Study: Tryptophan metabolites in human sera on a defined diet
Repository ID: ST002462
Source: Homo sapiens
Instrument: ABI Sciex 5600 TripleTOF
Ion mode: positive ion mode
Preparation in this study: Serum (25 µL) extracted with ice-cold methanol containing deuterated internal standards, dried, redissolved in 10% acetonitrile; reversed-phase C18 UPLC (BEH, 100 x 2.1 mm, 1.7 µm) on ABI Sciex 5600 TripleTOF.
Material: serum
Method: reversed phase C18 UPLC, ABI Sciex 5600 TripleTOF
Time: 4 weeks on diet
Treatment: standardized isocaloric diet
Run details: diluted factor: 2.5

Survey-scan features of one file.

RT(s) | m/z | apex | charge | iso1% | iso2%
495 | 371.353 | 5.5e2 | - | - | -
495 | 181.140 | 5.2e2 | - | - | -
495 | 465.496 | 5.0e2 | - | - | -
495 | 444.366 | 4.9e2 | - | - | -
495 | 279.122 | 4.5e2 | - | - | -
495 | 299.173 | 4.5e2 | - | - | -
495 | 222.168 | 4.2e2 | - | - | -
495 | 195.931 | 4.2e2 | - | - | -
495 | 419.274 | 4.0e2 | - | - | -
495 | 219.196 | 3.8e2 | - | - | -
495 | 84.965 | 3.8e2 | - | - | -
495 | 114.100 | 3.7e2 | - | - | -
495 | 128.962 | 3.7e2 | - | - | -
495 | 145.970 | 3.4e2 | - | - | -
495 | 117.969 | 3.4e2 | - | - | -
495 | 313.175 | 3.2e2 | - | - | -
495 | 393.339 | 3.1e2 | - | - | -
495 | 109.109 | 3.0e2 | - | - | -
495 | 255.184 | 2.7e2 | - | - | -
495 | 183.116 | 2.6e2 | - | - | -
495 | 123.092 | 2.6e2 | - | - | -
495 | 241.277 | 2.4e2 | - | - | -
495 | 133.113 | 2.4e2 | - | - | -
495 | 403.274 | 2.3e2 | - | - | -
495 | 156.980 | 2.3e2 | - | - | -
495 | 207.122 | 1.9e2 | - | - | -
495 | 194.137 | 1.8e2 | - | - | -
495 | 79.059 | 1.6e2 | - | - | -
495 | 413.314 | 1.6e2 | - | - | -
495 | 97.073 | 1.5e2 | - | - | -
495 | 163.127 | 1.5e2 | - | - | -
495 | 123.126 | 1.4e2 | - | - | -
495 | 121.076 | 1.4e2 | - | - | -
495 | 116.984 | 1.4e2 | - | - | -
495 | 167.084 | 1.3e2 | - | - | -
495 | 283.207 | 1.3e2 | - | - | -
495 | 266.202 | 1.3e2 | - | - | -
495 | 104.079 | 1.2e2 | - | - | -
495 | 223.120 | 1.2e2 | - | - | -
495 | 181.104 | 1.0e2 | - | - | -
495 | 156.117 | 9.7e1 | - | - | -
495 | 239.263 | 8.0e1 | - | - | -
495 | 172.009 | 6.8e1 | - | - | -
495 | 109.073 | 6.0e1 | - | - | -
495 | 79.004 | 4.6e1 | - | - | -
497 | 126.971 | 2.8e2 | - | - | -
497 | 281.167 | 2.7e2 | - | - | -
497 | 261.159 | 1.4e2 | - | - | -
497 | 128.080 | 1.1e2 | - | - | -
497 | 171.096 | 8.9e1 | - | - | -
497 | 200.152 | 4.5e1 | - | - | -
499 | 213.132 | 3.5e2 | - | - | -
499 | 113.068 | 5.1e1 | - | - | -
501 | 121.111 | 4.9e2 | - | - | -
501 | 189.147 | 7.1e1 | - | - | -
501 | 175.132 | 6.8e1 | - | - | -
501 | 197.932 | 4.5e1 | - | - | -
504 | 249.137 | 2.4e2 | - | - | -
504 | 278.204 | 1.0e2 | - | - | -
504 | 239.184 | 9.6e1 | - | - | -
506 | 255.149 | 2.4e2 | - | - | -
506 | 157.099 | 1.1e2 | - | - | -
506 | 167.933 | 8.4e1 | - | - | -
506 | 171.161 | 8.3e1 | - | - | -
506 | 171.014 | 6.3e1 | - | - | -
508 | 331.247 | 4.0e2 | - | - | -
508 | 151.126 | 1.7e2 | - | - | -
508 | 309.260 | 1.6e2 | - | - | -
508 | 199.115 | 1.0e2 | - | - | -
508 | 193.101 | 8.2e1 | - | - | -
508 | 118.946 | 4.8e1 | - | - | -
508 | 170.114 | 3.7e1 | - | - | -
511 | 251.151 | 3.8e2 | - | - | -
511 | 139.088 | 2.3e2 | - | - | -
511 | 79.026 | 2.3e2 | - | - | -
511 | 111.090 | 1.7e2 | - | - | -
511 | 144.115 | 7.5e1 | - | - | -
511 | 102.021 | 6.4e1 | - | - | -
511 | 101.950 | 5.4e1 | - | - | -
511 | 265.168 | 5.1e1 | - | - | -
511 | 108.970 | 4.9e1 | - | - | -
513 | 123.064 | 9.7e1 | - | - | -
515 | 255.187 | 1.6e2 | - | - | -
515 | 132.016 | 7.8e1 | - | - | -
515 | 302.173 | 7.7e1 | - | - | -
515 | 219.125 | 7.3e1 | - | - | -
518 | 314.267 | 5.8e2 | - | - | -
518 | 226.994 | 5.6e2 | - | - | -
518 | 234.009 | 5.5e2 | - | - | -
518 | 197.133 | 4.6e2 | - | - | -
518 | 494.360 | 3.3e2 | - | - | -
518 | 132.076 | 3.1e2 | - | - | -
518 | 91.060 | 2.9e2 | - | - | -
518 | 99.976 | 2.6e2 | - | - | -
518 | 241.279 | 2.5e2 | - | - | -
518 | 128.981 | 2.4e2 | - | - | -
518 | 167.122 | 2.2e2 | - | - | -
518 | 237.172 | 1.9e2 | - | - | -
518 | 209.102 | 1.8e2 | - | - | -
518 | 175.994 | 1.7e2 | - | - | -
518 | 98.991 | 1.7e2 | - | - | -
518 | 125.997 | 1.7e2 | - | - | -
518 | 235.157 | 1.6e2 | - | - | -
518 | 137.145 | 1.5e2 | - | - | -
518 | 137.110 | 1.5e2 | - | - | -
518 | 294.275 | 1.4e2 | - | - | -
518 | 141.103 | 1.4e2 | - | - | -
518 | 99.052 | 1.4e2 | - | - | -
518 | 178.141 | 1.3e2 | - | - | -
518 | 277.169 | 1.1e2 | - | - | -
518 | 107.958 | 9.9e1 | - | - | -
518 | 188.074 | 8.7e1 | - | - | -
518 | 109.074 | 8.3e1 | - | - | -
518 | 113.044 | 6.8e1 | - | - | -
518 | 251.190 | 6.7e1 | - | - | -
520 | 135.092 | 5.9e2 | - | - | -
520 | 305.103 | 5.8e2 | - | - | -
520 | 143.119 | 5.3e2 | - | - | -
520 | 193.142 | 5.0e2 | - | - | -
520 | 83.091 | 3.6e2 | - | - | -
520 | 375.278 | 2.2e2 | - | - | -
520 | 194.141 | 9.6e1 | - | - | -
522 | 257.161 | 1.3e2 | - | - | -
522 | 154.102 | 7.1e1 | - | - | -
524 | 195.119 | 3.9e2 | - | - | -
524 | 155.121 | 3.8e2 | - | - | -
527 | 217.129 | 2.3e2 | - | - | -
527 | 265.169 | 1.3e2 | - | - | -
527 | 245.103 | 6.9e1 | - | - | -
527 | 159.130 | 6.8e1 | - | - | -
527 | 105.079 | 6.0e1 | - | - | -
527 | 115.950 | 4.8e1 | - | - | -
529 | 376.158 | 5.3e2 | - | - | -
529 | 143.119 | 3.9e2 | - | - | -
529 | 237.134 | 2.9e2 | - | - | -
529 | 83.092 | 2.2e2 | - | - | -
529 | 79.060 | 1.4e2 | - | - | -
529 | 158.133 | 7.6e1 | - | - | -
529 | 349.220 | 7.5e1 | - | - | -
529 | 381.321 | 5.5e1 | - | - | -
531 | 464.243 | 4.5e2 | - | - | -
531 | 279.188 | 1.3e2 | - | - | -
531 | 271.180 | 1.1e2 | - | - | -
531 | 139.999 | 8.6e1 | - | - | -
531 | 170.113 | 6.1e1 | - | - | -
531 | 197.174 | 6.1e1 | - | - | -
534 | 169.138 | 2.4e2 | - | - | -
534 | 151.125 | 2.2e2 | - | - | -
534 | 179.123 | 2.1e2 | - | - | -
534 | 277.172 | 1.9e2 | - | - | -
534 | 195.085 | 1.8e2 | - | - | -
534 | 141.000 | 1.3e2 | - | - | -
534 | 336.166 | 8.3e1 | - | - | -
534 | 155.018 | 7.0e1 | - | - | -
536 | 209.136 | 4.1e2 | - | - | -
536 | 167.932 | 1.4e2 | - | - | -
536 | 123.127 | 1.2e2 | - | - | -
536 | 102.099 | 7.5e1 | - | - | -
536 | 112.085 | 5.3e1 | - | - | -
538 | 253.168 | 4.6e2 | - | - | -
538 | 199.116 | 1.7e2 | - | - | -
538 | 61.011 | 1.2e2 | - | - | -
538 | 251.153 | 1.1e2 | - | - | -
538 | 138.993 | 8.0e1 | - | - | -
538 | 96.052 | 4.7e1 | - | - | -
541 | 240.182 | 5.7e2 | - | - | -
541 | 419.309 | 4.7e2 | - | - | -
541 | 358.300 | 3.9e2 | - | - | -
541 | 420.313 | 3.6e2 | - | - | -
541 | 397.325 | 2.7e2 | - | - | -
541 | 151.090 | 2.0e2 | - | - | -
541 | 123.092 | 1.7e2 | - | - | -
541 | 194.136 | 1.6e2 | - | - | -
541 | 103.965 | 1.5e2 | - | - | -
541 | 239.151 | 1.5e2 | - | - | -
541 | 393.341 | 1.4e2 | - | - | -
541 | 310.271 | 1.4e2 | - | - | -
541 | 101.971 | 1.3e2 | - | - | -
541 | 351.344 | 1.2e2 | - | - | -
541 | 205.143 | 1.0e2 | - | - | -
541 | 135.956 | 1.0e2 | - | - | -
541 | 193.103 | 1.0e2 | - | - | -
541 | 99.956 | 9.8e1 | - | - | -
541 | 181.072 | 9.7e1 | - | - | -
541 | 342.134 | 9.4e1 | - | - | -
541 | 197.102 | 9.1e1 | - | - | -
541 | 323.182 | 9.1e1 | - | - | -
541 | 207.156 | 8.8e1 | - | - | -
541 | 163.089 | 7.9e1 | - | - | -
541 | 144.079 | 7.5e1 | - | - | -
541 | 101.068 | 7.2e1 | - | - | -
541 | 127.086 | 6.5e1 | - | - | -
541 | 105.078 | 6.4e1 | - | - | -
541 | 111.126 | 6.1e1 | - | - | -
541 | 179.088 | 5.8e1 | - | - | -
541 | 274.115 | 5.4e1 | - | - | -
543 | 165.143 | 3.8e2 | - | - | -
543 | 147.129 | 3.1e2 | - | - | -
543 | 95.092 | 2.0e2 | - | - | -
543 | 121.111 | 2.0e2 | - | - | -
